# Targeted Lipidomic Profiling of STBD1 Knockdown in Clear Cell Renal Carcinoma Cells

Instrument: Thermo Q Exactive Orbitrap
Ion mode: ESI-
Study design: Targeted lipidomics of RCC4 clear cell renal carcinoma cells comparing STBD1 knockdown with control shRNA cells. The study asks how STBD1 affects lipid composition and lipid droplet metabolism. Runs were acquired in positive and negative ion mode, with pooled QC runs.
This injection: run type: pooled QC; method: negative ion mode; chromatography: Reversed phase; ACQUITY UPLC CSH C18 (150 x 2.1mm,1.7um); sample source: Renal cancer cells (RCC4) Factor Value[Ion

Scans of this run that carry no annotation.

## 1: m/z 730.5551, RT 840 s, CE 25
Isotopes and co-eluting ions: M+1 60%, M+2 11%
strong (>30%): 80.9154
medium (5-30%): 78.9174

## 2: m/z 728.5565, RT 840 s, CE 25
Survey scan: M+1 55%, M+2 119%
strong (>30%): 78.9174

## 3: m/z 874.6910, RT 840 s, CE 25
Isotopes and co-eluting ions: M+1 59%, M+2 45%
strong (>30%): 874.6900
medium (5-30%): 838.7000 281.2501 618.5450 360.9505 389.6652 456.0759 152.9945 127.8745

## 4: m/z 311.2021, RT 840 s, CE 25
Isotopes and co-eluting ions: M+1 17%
strong (>30%): 311.1999 174.9554
medium (5-30%): 149.0959

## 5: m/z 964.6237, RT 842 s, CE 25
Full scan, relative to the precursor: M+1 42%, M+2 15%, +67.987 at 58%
strong (>30%): 281.2488 828.6489
medium (5-30%): 367.3583 112.9839
weak (<5%): 564.3987

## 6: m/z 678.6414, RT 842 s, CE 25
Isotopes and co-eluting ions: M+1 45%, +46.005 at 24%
strong (>30%): 97.4752 678.6418 97.4820
medium (5-30%): 142.3002 122.4073 164.9488

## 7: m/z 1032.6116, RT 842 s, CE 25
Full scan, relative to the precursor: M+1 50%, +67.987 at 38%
strong (>30%): 281.2488 828.6436 112.9843
medium (5-30%): 367.3576 132.9387 230.0779 176.2096 83.9193

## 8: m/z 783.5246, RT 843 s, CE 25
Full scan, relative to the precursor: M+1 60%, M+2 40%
strong (>30%): 783.5250 103.9189 503.2827 691.5134 175.9201 737.5175
medium (5-30%): 738.5226 499.2889 386.1538 149.9044 224.0220 470.0578 302.8716 134.8252 537.2536 122.8928 128.0886

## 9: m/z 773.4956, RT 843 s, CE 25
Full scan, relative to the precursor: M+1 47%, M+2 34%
strong (>30%): 773.4962 142.8750
medium (5-30%): 125.8718 499.2911 103.9190 737.5016 586.4229 584.7023 738.4974 503.2838 678.4373 141.8672 506.5258 374.4118 130.9018

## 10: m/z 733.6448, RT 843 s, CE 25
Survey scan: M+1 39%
strong (>30%): 84.0077 80.9147
medium (5-30%): 648.6324 83.0230 477.1821 347.3074 314.0090 327.6534 150.9745 299.7978 80.9187 120.1225

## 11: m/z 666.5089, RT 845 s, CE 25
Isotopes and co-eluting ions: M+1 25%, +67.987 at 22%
strong (>30%): 241.2175 288.2927 152.9948 377.2103
medium (5-30%): 666.5089 395.2193 78.9572 414.0757 84.0162 119.1216

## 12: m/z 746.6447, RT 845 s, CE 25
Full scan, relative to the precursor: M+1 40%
strong (>30%): 710.6686 96.9583
medium (5-30%): 96.9682 96.0077 86.0526 423.8625 274.8640 490.4106 92.1008 183.7865

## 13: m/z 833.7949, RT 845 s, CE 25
strong (>30%): 746.7630 734.7646 290.8231 448.3450 306.0085

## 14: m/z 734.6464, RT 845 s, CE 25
strong (>30%): 241.2177 377.2095 85.0019 254.2231 84.0074 666.5138 109.0098 83.9085 249.7800 327.3624 81.9454

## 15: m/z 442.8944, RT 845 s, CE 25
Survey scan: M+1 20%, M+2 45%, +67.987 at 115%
strong (>30%): 102.9557 238.9324
medium (5-30%): 170.9437 231.0038

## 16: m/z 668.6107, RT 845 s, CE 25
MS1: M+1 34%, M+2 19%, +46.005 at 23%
strong (>30%): 580.5357 580.4585 127.0880 417.0165 267.0660

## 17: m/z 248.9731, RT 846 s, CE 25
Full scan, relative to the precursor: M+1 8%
strong (>30%): 248.9731
weak (<5%): 112.9843

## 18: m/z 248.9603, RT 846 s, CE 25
strong (>30%): 112.9843

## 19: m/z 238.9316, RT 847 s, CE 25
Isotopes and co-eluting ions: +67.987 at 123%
strong (>30%): 102.9555
medium (5-30%): 195.1372 136.9534

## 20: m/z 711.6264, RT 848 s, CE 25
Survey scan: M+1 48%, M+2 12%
strong (>30%): 376.8131 115.9296 106.9562

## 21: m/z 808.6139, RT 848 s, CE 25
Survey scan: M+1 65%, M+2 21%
strong (>30%): 115.9194 158.9746 100.9322
medium (5-30%): 567.0286
weak (<5%): 737.1133 254.1912 220.0898 484.3896 112.9844

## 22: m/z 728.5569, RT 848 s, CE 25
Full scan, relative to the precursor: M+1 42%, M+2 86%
strong (>30%): 78.9174

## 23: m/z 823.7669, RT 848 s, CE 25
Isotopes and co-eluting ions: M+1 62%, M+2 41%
strong (>30%): 97.4781 147.5401 159.6745 243.4202

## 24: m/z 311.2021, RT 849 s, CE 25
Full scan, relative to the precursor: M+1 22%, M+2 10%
strong (>30%): 311.1994 174.9553
medium (5-30%): 149.0965 146.9599

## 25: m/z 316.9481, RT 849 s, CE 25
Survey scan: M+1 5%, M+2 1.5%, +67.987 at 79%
strong (>30%): 112.9843
medium (5-30%): 97.4786
weak (<5%): 180.9727

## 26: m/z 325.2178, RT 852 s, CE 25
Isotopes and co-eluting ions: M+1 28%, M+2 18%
strong (>30%): 325.2172
medium (5-30%): 163.1117 279.8564 292.9613

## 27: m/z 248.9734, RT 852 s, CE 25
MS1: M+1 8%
strong (>30%): 248.9731
weak (<5%): 112.9843

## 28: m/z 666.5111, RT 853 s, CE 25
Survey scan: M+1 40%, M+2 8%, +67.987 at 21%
strong (>30%): 241.2174 377.2105 288.2930 152.9956
medium (5-30%): 666.5121 306.7010 122.8304 547.2964 224.1736 307.1436 174.9545

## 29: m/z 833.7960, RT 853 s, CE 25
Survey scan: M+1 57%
strong (>30%): 97.4805 97.4736 746.7581
medium (5-30%): 392.0286 369.3301 87.6708

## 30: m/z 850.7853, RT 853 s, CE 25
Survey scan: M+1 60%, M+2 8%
strong (>30%): 238.9297 102.9546 306.9203 546.6061 446.2514 189.1818 600.0340

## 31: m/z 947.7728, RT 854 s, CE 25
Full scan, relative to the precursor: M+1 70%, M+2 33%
strong (>30%): 115.9199 158.9746 580.4338
medium (5-30%): 100.9318 814.1454 593.7907 113.1454 280.0190 353.3063

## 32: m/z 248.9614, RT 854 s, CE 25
strong (>30%): 112.9843

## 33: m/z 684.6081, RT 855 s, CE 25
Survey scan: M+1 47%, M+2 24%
strong (>30%): 97.4772 235.4812 413.3573 130.5603 156.5423 226.3240 201.0118 83.5989

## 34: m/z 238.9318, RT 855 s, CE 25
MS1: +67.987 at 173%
strong (>30%): 102.9556
medium (5-30%): 223.0291 195.1393 112.9838 180.8404
weak (<5%): 77.9672

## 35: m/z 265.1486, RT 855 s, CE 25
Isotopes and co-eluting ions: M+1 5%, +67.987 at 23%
strong (>30%): 265.1479
medium (5-30%): 219.8453 96.9583 112.9841 184.9802 220.8211

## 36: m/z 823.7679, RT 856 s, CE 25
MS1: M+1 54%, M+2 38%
strong (>30%): 323.0685 89.8796 352.0831 117.9771

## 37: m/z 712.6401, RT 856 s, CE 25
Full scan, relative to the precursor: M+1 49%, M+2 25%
strong (>30%): 333.8271 316.2176 378.8767 172.0200

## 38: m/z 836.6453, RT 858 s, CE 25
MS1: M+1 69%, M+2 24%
strong (>30%): 158.9744 115.9193 100.9317
medium (5-30%): 77.0087 667.8085 377.3524 465.7801 466.7170

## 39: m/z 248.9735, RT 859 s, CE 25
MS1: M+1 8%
strong (>30%): 248.9731
weak (<5%): 112.9843

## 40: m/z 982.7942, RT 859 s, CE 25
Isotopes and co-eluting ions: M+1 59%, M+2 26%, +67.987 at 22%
strong (>30%): 255.2327
medium (5-30%): 680.5481 536.5029 113.0227 698.5604 101.0227 269.2486

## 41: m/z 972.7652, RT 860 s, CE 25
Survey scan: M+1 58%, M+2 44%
strong (>30%): 229.8390 238.9194 164.0191 650.9611

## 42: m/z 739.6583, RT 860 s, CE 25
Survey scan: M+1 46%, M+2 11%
strong (>30%): 682.2393 510.5812 561.6417 462.9711 620.8565 182.9945 224.2721

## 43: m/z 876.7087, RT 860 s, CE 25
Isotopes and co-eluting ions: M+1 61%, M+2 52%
strong (>30%): 876.7018 580.5055 580.4124 140.1689 623.8923

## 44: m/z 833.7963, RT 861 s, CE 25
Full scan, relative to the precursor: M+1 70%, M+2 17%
strong (>30%): 734.7620 196.0677 506.7572 421.7590 321.6609 409.1292 494.7971 103.8498

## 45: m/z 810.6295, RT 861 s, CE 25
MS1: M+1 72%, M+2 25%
strong (>30%): 115.9195 158.9746 100.9322

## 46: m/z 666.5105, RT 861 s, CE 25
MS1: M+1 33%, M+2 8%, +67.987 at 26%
strong (>30%): 241.2167 377.2098 152.9948
medium (5-30%): 288.2928 666.5125 78.9570 395.2200 77.1071 327.8113

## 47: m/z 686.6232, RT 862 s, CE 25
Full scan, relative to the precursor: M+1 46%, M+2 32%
strong (>30%): 686.6321 603.5759 650.6298 239.9642

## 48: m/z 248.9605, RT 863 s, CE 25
strong (>30%): 112.9843

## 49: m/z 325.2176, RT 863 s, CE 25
strong (>30%): 325.2173
medium (5-30%): 93.1241 275.1258 143.8732 281.8412

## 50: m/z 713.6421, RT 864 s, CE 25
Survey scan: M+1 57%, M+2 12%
strong (>30%): 82.9698 674.1526 327.3564 117.1293 594.8398 84.9332

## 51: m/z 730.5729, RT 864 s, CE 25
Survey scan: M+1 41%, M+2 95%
strong (>30%): 78.9174

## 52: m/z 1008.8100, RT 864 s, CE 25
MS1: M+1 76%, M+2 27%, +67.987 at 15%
strong (>30%): 281.2485
medium (5-30%): 536.5063 680.5495 698.5536 295.2639 255.2316 113.0229 687.1290
weak (<5%): 112.9841 187.1048 81.8836 474.2350 353.1252

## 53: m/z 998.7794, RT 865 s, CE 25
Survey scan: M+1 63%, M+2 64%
strong (>30%): 580.4627 245.9099
medium (5-30%): 281.2468 163.0503 148.9697 142.1351

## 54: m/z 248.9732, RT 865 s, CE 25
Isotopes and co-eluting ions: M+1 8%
strong (>30%): 248.9731
weak (<5%): 112.9843

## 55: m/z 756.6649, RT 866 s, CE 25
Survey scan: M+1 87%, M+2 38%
strong (>30%): 97.4787 78.9169 168.9778 108.7720 92.1100 83.4742 104.5359

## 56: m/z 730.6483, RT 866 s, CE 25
strong (>30%): 78.9174

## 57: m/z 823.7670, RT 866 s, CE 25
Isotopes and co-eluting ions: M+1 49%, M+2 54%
strong (>30%): 405.9525 680.6199 202.7803 80.8719

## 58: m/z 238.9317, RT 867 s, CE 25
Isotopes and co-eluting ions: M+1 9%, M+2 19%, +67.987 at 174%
strong (>30%): 102.9555
medium (5-30%): 195.1394 112.9841
weak (<5%): 103.1086 208.8825

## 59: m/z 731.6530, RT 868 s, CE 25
strong (>30%): 78.9166 580.4536 580.5369
medium (5-30%): 197.9305 580.9012 257.2537 528.3516

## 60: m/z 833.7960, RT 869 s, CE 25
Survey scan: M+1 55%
strong (>30%): 734.7626 789.8917 518.4792 308.3594 771.6220 724.8197 449.5060 745.5892 413.9501 317.2657 248.0608 113.0171 103.8589

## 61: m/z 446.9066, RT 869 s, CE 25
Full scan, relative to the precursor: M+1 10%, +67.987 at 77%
strong (>30%): 174.9554 242.9434
medium (5-30%): 239.7678 159.1624 305.7442 377.7400 108.9285 164.9409

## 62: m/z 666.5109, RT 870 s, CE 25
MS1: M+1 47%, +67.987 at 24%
strong (>30%): 241.2167 377.2099 152.9948 288.2917
medium (5-30%): 395.2201 666.5084 78.9572 334.0709 209.8729 112.9319

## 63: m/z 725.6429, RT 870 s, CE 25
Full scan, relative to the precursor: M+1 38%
strong (>30%): 580.5227 580.4341 637.7786 465.9450 90.0368 383.7797 247.8669 711.9073

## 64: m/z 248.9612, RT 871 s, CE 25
strong (>30%): 112.9844

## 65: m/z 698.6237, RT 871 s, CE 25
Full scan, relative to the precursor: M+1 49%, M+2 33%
strong (>30%): 97.4763 103.1545 507.5439 306.7492 86.2710 172.3527 146.3339
medium (5-30%): 124.4243

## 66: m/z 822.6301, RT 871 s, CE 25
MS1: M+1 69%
strong (>30%): 115.9195 158.9745 100.9319
medium (5-30%): 621.3465 652.1962 706.3552

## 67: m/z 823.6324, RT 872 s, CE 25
strong (>30%): 158.9747 115.9196 100.9319
medium (5-30%): 159.9756 116.9197 678.8891 566.3415 417.4312 390.4310 101.9329 85.0244

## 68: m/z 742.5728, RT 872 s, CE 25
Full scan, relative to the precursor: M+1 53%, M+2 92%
strong (>30%): 78.9174
medium (5-30%): 580.5124 580.4192 600.3116 461.2845 439.9565 223.1671

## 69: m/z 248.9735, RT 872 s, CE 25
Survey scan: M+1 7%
strong (>30%): 248.9731
weak (<5%): 112.9844

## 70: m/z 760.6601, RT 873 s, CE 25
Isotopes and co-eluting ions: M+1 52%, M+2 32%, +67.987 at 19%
strong (>30%): 724.6844
medium (5-30%): 391.7678 92.0151 538.2832

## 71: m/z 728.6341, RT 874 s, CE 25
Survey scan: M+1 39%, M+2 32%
strong (>30%): 692.6527 300.3596 228.1944 542.1418 128.1352 403.8937

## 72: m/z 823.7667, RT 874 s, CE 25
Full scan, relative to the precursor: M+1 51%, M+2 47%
strong (>30%): 115.9192 158.9751 672.1284 135.0356

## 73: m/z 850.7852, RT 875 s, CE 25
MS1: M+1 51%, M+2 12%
strong (>30%): 443.9405 238.9329 550.5828 746.4225 136.1390 233.9622

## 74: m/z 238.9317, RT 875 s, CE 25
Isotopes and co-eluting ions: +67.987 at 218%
strong (>30%): 102.9555
medium (5-30%): 195.1387 112.9841 112.9421
weak (<5%): 210.9216
